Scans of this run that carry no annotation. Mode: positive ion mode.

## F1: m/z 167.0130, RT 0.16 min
84.9597 100
125.9863 88
143.9968 18
130.1020 4
142.0949 4
57.0540 4
108.8968 4

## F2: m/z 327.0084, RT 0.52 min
250.9998 100
174.9920 54
204.8687 32
98.9843 21
284.0694 20
204.8594 9
204.8843 8
119.1086 5
250.1072 5
257.7309 5

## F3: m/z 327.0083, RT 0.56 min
251.0000 100
174.9922 40
204.8691 28
98.9842 23
284.0690 14
204.9541 6
258.0522 5
125.8534 5
204.8461 5
81.9176 5

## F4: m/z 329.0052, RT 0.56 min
252.9969 100
174.9922 49
251.0000 47
204.8683 36
98.9842 25
284.0695 24
176.9893 22
283.1745 12
204.8822 11
204.7824 11

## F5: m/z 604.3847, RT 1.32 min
207.1017 100
475.2331 52
263.1645 38
204.8752 32
284.0706 21
279.1592 15
389.7008 13
204.9591 7
472.4353 7
329.3370 6

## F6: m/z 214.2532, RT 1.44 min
214.2529 100
204.8779 18
204.8689 5
141.0002 5
204.8570 3
66.0627 3
204.9673 3
201.1024 3
50.0542 3
89.0816 3

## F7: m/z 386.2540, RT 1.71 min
313.1643 100
207.1017 67
204.8790 43
284.0708 23
279.1595 21
149.0236 13
329.3123 10
204.9628 9
204.8919 8
204.8631 8

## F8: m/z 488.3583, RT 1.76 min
359.2064 100
204.8811 25
284.0695 12
277.2163 9
149.0238 9
279.1593 8
389.7117 6
199.2168 5
418.5013 5
472.4417 5

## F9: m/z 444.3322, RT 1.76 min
315.1802 100
204.8841 24
284.0697 16
279.1598 12
149.0236 9
204.8690 8
204.8640 8
204.9028 7
389.7615 7
204.8970 6

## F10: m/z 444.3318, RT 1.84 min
315.1803 100
204.8852 22
284.0690 12
389.6940 9
149.0233 7
279.1602 5
165.0906 5
349.6524 4
316.9034 4
121.0592 4

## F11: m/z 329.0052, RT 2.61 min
252.9970 100
204.8910 41
251.0000 39
174.9922 37
98.9842 29
284.0692 25
176.9895 19
204.9039 15
204.8763 9
302.3444 9

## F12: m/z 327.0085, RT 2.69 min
251.0004 100
174.9923 42
204.8929 25
98.9845 22
284.0700 15
204.8082 6
258.1943 5
204.8709 5
199.1975 5
126.9035 5

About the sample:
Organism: Chlorella sorokiniana
Mass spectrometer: LTQ Orbitrap
Study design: Chlorella sorokiniana cultures were extracted with different organic solvents to compare the metabolites recovered. The design compares extraction solvents with two replicate extractions each.
Material: culture
Extract: acetonitrile
Title: Thesis - Chapter 3: Extraction Solvent
Repository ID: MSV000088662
